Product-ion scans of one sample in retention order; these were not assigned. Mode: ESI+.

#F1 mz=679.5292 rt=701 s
MZ=679.527|INT=100,MZ=184.074|INT=90,MZ=676.562|INT=11,MZ=677.523|INT=8,MZ=677.478|INT=6,MZ=676.517|INT=5,MZ=677.414|INT=4,MZ=185.074|INT=4,MZ=365.135|INT=4

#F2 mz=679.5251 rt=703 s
MZ=679.529|INT=100,MZ=184.072|INT=59,MZ=185.076|INT=6,MZ=677.470|INT=4,MZ=677.536|INT=3,MZ=676.551|INT=3

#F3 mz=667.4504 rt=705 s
MZ=667.449|INT=100,MZ=664.560|INT=8,MZ=665.530|INT=8,MZ=283.263|INT=7

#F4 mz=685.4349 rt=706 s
MZ=685.435|INT=100,MZ=184.075|INT=1,MZ=553.336|INT=1

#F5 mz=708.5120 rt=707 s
MZ=551.330|INT=100,MZ=607.392|INT=100,MZ=663.455|INT=95,MZ=495.266|INT=69,MZ=664.457|INT=47,MZ=608.395|INT=42,MZ=552.332|INT=34,MZ=708.513|INT=25,MZ=496.270|INT=24,MZ=439.203|INT=12,MZ=665.461|INT=11,MZ=609.396|INT=10,MZ=553.333|INT=6,MZ=639.495|INT=5,MZ=440.209|INT=4

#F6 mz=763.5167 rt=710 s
MZ=101.071|INT=100,MZ=184.073|INT=51,MZ=623.505|INT=35,MZ=624.507|INT=16,MZ=102.074|INT=7,MZ=701.450|INT=6

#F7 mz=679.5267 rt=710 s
MZ=679.527|INT=100,MZ=551.328|INT=36,MZ=607.393|INT=32,MZ=495.267|INT=32,MZ=184.073|INT=24,MZ=663.456|INT=23,MZ=552.332|INT=14,MZ=608.397|INT=14,MZ=496.273|INT=10,MZ=664.458|INT=9,MZ=439.204|INT=7,MZ=553.337|INT=3,MZ=497.273|INT=3,MZ=609.405|INT=2,MZ=185.077|INT=2,MZ=440.210|INT=2,MZ=677.450|INT=2,MZ=677.507|INT=1

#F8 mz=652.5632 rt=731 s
MZ=652.563|INT=100,MZ=652.814|INT=1

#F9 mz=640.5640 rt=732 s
MZ=640.565|INT=100,MZ=262.253|INT=30,MZ=280.261|INT=6,MZ=283.262|INT=6,MZ=310.314|INT=6,MZ=311.290|INT=5

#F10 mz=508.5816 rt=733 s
MZ=508.582|INT=100,MZ=506.570|INT=11

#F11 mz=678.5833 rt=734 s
MZ=678.582|INT=100,MZ=184.073|INT=24,MZ=185.077|INT=2

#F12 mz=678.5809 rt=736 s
MZ=678.578|INT=100,MZ=184.073|INT=58

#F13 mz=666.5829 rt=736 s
MZ=666.581|INT=100,MZ=311.294|INT=4

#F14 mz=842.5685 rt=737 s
MZ=659.501|INT=100,MZ=783.493|INT=94,MZ=842.570|INT=90,MZ=184.073|INT=64,MZ=784.492|INT=58,MZ=660.503|INT=49,MZ=146.982|INT=28,MZ=657.487|INT=26,MZ=840.550|INT=26,MZ=781.477|INT=20,MZ=658.493|INT=14,MZ=785.504|INT=14,MZ=399.292|INT=13,MZ=164.010|INT=12,MZ=782.478|INT=11,MZ=698.515|INT=11,MZ=661.506|INT=11,MZ=776.527|INT=10

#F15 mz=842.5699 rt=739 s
MZ=659.502|INT=100,MZ=783.495|INT=99,MZ=842.567|INT=82,MZ=184.073|INT=59,MZ=784.500|INT=47,MZ=660.508|INT=43,MZ=840.554|INT=25,MZ=146.981|INT=22,MZ=657.485|INT=18,MZ=86.097|INT=16,MZ=781.474|INT=14,MZ=399.289|INT=14,MZ=658.493|INT=13,MZ=785.497|INT=13,MZ=661.508|INT=12,MZ=776.528|INT=10,MZ=782.483|INT=9,MZ=839.542|INT=8

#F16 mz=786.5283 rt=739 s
MZ=184.073|INT=100,MZ=649.521|INT=22,MZ=146.982|INT=13,MZ=786.529|INT=12,MZ=645.488|INT=11,MZ=727.468|INT=11,MZ=164.009|INT=8,MZ=743.458|INT=7,MZ=185.076|INT=7,MZ=650.527|INT=6,MZ=725.454|INT=6,MZ=728.469|INT=5,MZ=605.453|INT=4

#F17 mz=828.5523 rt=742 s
MZ=184.073|INT=100,MZ=643.470|INT=43,MZ=826.536|INT=43,MZ=146.982|INT=40,MZ=767.461|INT=40,MZ=828.551|INT=26,MZ=644.475|INT=25,MZ=645.483|INT=23,MZ=769.475|INT=18,MZ=768.468|INT=17,MZ=770.479|INT=12,MZ=646.491|INT=11,MZ=621.492|INT=8,MZ=623.499|INT=7,MZ=783.495|INT=7,MZ=631.469|INT=6,MZ=814.536|INT=6,MZ=815.543|INT=5

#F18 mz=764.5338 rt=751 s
MZ=184.073|INT=100,MZ=623.506|INT=16,MZ=621.485|INT=15,MZ=762.507|INT=11,MZ=625.520|INT=9,MZ=624.506|INT=7,MZ=719.467|INT=7,MZ=164.009|INT=7,MZ=599.500|INT=7,MZ=622.489|INT=7,MZ=120.966|INT=6,MZ=626.524|INT=5

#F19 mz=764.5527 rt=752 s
MZ=184.073|INT=100,MZ=623.505|INT=18,MZ=621.486|INT=16,MZ=762.504|INT=14,MZ=164.008|INT=11,MZ=625.519|INT=11,MZ=622.491|INT=7,MZ=719.468|INT=7,MZ=764.550|INT=7,MZ=624.513|INT=6,MZ=185.076|INT=5,MZ=599.501|INT=5,MZ=120.967|INT=5

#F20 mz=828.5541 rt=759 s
MZ=184.074|INT=100,MZ=828.553|INT=57,MZ=146.983|INT=56,MZ=645.483|INT=54,MZ=769.475|INT=36,MZ=643.469|INT=33,MZ=826.534|INT=28,MZ=770.478|INT=22,MZ=646.489|INT=17,MZ=767.454|INT=17,MZ=644.475|INT=14,MZ=623.505|INT=13,MZ=783.492|INT=13,MZ=659.500|INT=12,MZ=814.537|INT=11,MZ=771.487|INT=11,MZ=647.503|INT=10,MZ=768.468|INT=10

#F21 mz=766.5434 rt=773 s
MZ=184.073|INT=100,MZ=625.522|INT=31,MZ=727.471|INT=15,MZ=626.523|INT=14,MZ=164.008|INT=10,MZ=764.559|INT=9,MZ=623.500|INT=9,MZ=339.290|INT=7,MZ=629.494|INT=7,MZ=763.506|INT=6,MZ=185.078|INT=6,MZ=622.495|INT=6,MZ=627.526|INT=5,MZ=728.471|INT=5,MZ=120.966|INT=5,MZ=624.508|INT=4,MZ=487.225|INT=4,MZ=720.470|INT=4

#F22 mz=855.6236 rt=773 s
MZ=184.073|INT=100,MZ=780.555|INT=23,MZ=781.558|INT=12,MZ=185.077|INT=5

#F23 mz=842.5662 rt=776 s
MZ=659.501|INT=100,MZ=783.494|INT=78,MZ=842.567|INT=65,MZ=784.501|INT=39,MZ=660.504|INT=39,MZ=184.074|INT=21,MZ=146.980|INT=16,MZ=657.485|INT=15,MZ=840.551|INT=13,MZ=785.500|INT=11,MZ=661.507|INT=9,MZ=399.291|INT=9,MZ=781.486|INT=8,MZ=86.097|INT=6,MZ=659.413|INT=6,MZ=658.494|INT=5,MZ=782.476|INT=4

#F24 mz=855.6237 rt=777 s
MZ=184.073|INT=100,MZ=780.555|INT=19,MZ=781.561|INT=11,MZ=185.075|INT=5

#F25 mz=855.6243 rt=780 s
MZ=184.073|INT=100,MZ=780.552|INT=25,MZ=781.559|INT=13,MZ=185.075|INT=7

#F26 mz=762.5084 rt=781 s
MZ=184.074|INT=100,MZ=625.520|INT=30,MZ=621.486|INT=10,MZ=623.505|INT=10,MZ=762.508|INT=9,MZ=164.008|INT=8,MZ=626.525|INT=8,MZ=339.291|INT=8,MZ=719.465|INT=7,MZ=624.508|INT=4

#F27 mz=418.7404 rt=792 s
MZ=184.073|INT=100,MZ=163.015|INT=51,MZ=125.000|INT=44,MZ=86.097|INT=29,MZ=140.985|INT=19,MZ=154.998|INT=18,MZ=167.001|INT=16,MZ=185.010|INT=15,MZ=174.989|INT=15,MZ=181.023|INT=14,MZ=131.000|INT=13,MZ=157.016|INT=13,MZ=169.014|INT=12,MZ=191.002|INT=11,MZ=189.006|INT=11,MZ=170.995|INT=9,MZ=166.063|INT=9,MZ=356.153|INT=9

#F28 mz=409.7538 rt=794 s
MZ=341.179|INT=100,MZ=342.183|INT=21,MZ=163.015|INT=16,MZ=125.001|INT=10,MZ=359.189|INT=9,MZ=184.073|INT=8,MZ=343.188|INT=6,MZ=86.097|INT=5,MZ=331.218|INT=5

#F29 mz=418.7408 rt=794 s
MZ=184.073|INT=100,MZ=163.015|INT=85,MZ=124.999|INT=51,MZ=86.097|INT=21,MZ=181.022|INT=19,MZ=185.009|INT=19,MZ=357.149|INT=19,MZ=140.984|INT=18,MZ=169.012|INT=18,MZ=367.196|INT=17,MZ=166.999|INT=17,MZ=189.005|INT=16,MZ=154.998|INT=16,MZ=174.990|INT=13,MZ=143.000|INT=13,MZ=356.154|INT=12,MZ=157.016|INT=12,MZ=164.998|INT=12

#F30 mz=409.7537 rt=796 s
MZ=341.179|INT=100,MZ=342.182|INT=21,MZ=163.016|INT=14,MZ=359.189|INT=10,MZ=124.999|INT=8,MZ=86.098|INT=7,MZ=184.073|INT=7,MZ=343.188|INT=6,MZ=331.217|INT=5,MZ=313.204|INT=5,MZ=181.026|INT=4

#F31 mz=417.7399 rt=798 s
MZ=357.152|INT=100,MZ=163.016|INT=98,MZ=184.073|INT=67,MZ=124.999|INT=37,MZ=181.024|INT=31,MZ=355.140|INT=25,MZ=358.150|INT=24,MZ=367.193|INT=24,MZ=164.998|INT=23,MZ=213.037|INT=22,MZ=86.096|INT=21,MZ=175.023|INT=20,MZ=138.983|INT=20,MZ=256.005|INT=20,MZ=329.177|INT=20,MZ=149.003|INT=17,MZ=134.990|INT=17,MZ=146.989|INT=16

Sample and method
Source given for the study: food metagenome
Acquired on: maXis
Preparation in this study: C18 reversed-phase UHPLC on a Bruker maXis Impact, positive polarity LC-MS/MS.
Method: maXis Impact C18 RP-UHPLC positive mode
Material: fish
Setting: food
Title: GFOP CMI workshop test data
Tags: CMI workshop
